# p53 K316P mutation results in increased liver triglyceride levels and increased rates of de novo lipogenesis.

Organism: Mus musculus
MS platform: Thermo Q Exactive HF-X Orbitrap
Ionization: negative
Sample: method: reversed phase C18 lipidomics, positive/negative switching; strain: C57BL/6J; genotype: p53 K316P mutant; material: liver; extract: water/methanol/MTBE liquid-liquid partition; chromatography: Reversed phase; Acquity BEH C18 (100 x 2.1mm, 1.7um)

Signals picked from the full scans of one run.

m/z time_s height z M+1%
455.0137 692 1.6e5 - -
487.0200 692 1.3e5 - -
340.9839 692 1.3e5 - -
533.0428 692 1.2e5 - -
403.0008 692 1.1e5 - -
732.5925 694 1.0e6 1 41
807.6172 694 8.2e5 1 73
782.5997 694 5.9e5 - -
712.5672 694 5.5e5 1 40
1590.2921 694 5.5e5 - -
953.6209 694 5.1e5 1 60
1616.3068 694 4.1e5 1 83
865.5780 694 3.2e5 - -
676.5910 694 3.1e5 - -
259.0173 694 3.0e5 - -
341.1092 694 2.6e5 - -
286.9932 694 2.2e5 - -
812.6193 694 1.8e5 - -
1684.2952 694 1.7e5 - -
787.6370 694 1.5e5 - -
244.9843 694 1.3e5 - -
336.9903 694 1.1e5 - -
890.6406 695 5.6e5 - -
1132.7727 695 4.3e5 - -
624.5582 695 3.5e5 - -
1665.9563 695 2.2e5 - -
302.2066 695 2.1e5 - -
578.5530 695 1.7e5 - -
469.0297 695 1.6e5 - -
461.0038 695 1.5e5 - -
872.6840 696 1.1e6 1 51
737.5959 696 6.5e5 1 46
758.5726 696 6.4e5 1 54
872.5790 696 3.7e5 - -
726.5601 696 2.9e5 - -
784.5878 696 2.6e5 - -
666.6060 696 2.6e5 - -
1552.2260 696 2.4e5 - -
889.6740 696 1.7e5 - -
497.0047 696 1.2e5 - -
794.6532 698 8.1e5 1 48
808.5858 698 4.9e5 - -
1106.7586 698 4.4e5 1 59
1213.7671 698 3.8e5 1 61
833.6272 698 3.3e5 - -
1209.7326 698 3.2e5 - -
890.5895 698 2.9e5 1 50
485.2795 698 2.3e5 - -
408.9917 698 1.3e5 - -
512.9980 698 1.3e5 - -
338.9881 698 1.1e5 - -
350.9887 698 9.0e4 - -
278.9872 698 8.3e4 - -
311.1690 699 1.0e6 1 19
309.1745 699 9.7e5 - -
840.6593 699 8.0e5 1 53
353.2007 699 7.2e5 1 23
527.4476 699 6.3e5 1 45
914.5500 699 5.2e5 - -
397.2268 699 5.1e5 - -
863.6568 699 5.1e5 1 73
830.6327 699 3.9e5 - -
832.5128 699 3.7e5 - -
297.1533 699 3.4e5 - -
337.2058 699 3.3e5 - -
441.2532 699 3.1e5 - -
381.2320 699 3.1e5 - -
321.2108 699 3.0e5 - -
326.1880 699 2.6e5 - -
683.5291 699 2.6e5 - -
473.2830 699 2.4e5 - -
788.6178 699 2.2e5 1 69
421.2270 699 2.1e5 - -
675.6677 699 2.0e5 - -
279.1638 699 1.8e5 - -
529.3059 699 1.7e5 - -
763.6102 699 1.4e5 - -
451.0195 699 1.0e5 - -
936.6725 700 9.7e5 1 62
339.2002 700 7.1e5 1 23
796.5483 700 5.6e5 1 52
702.5463 700 5.0e5 - -
1288.0529 700 3.6e5 - -
675.4962 700 2.2e5 - -
842.5928 700 1.8e5 - -
323.1901 700 9.8e4 - -
919.6313 702 4.4e5 - -
1497.9252 702 3.9e5 - -
654.6054 702 3.5e5 - -
507.0076 702 1.2e5 - -
928.6284 703 6.1e5 - -
848.5765 703 5.5e5 - -
730.5747 704 1.1e6 1 39
540.0893 704 4.1e5 - -
1184.8318 706 4.1e5 - -
1002.5999 707 1.0e6 1 69
915.6280 707 6.9e5 - -
1729.3149 707 6.4e5 - -
581.5274 707 4.5e5 - -
302.2185 708 5.5e5 - -
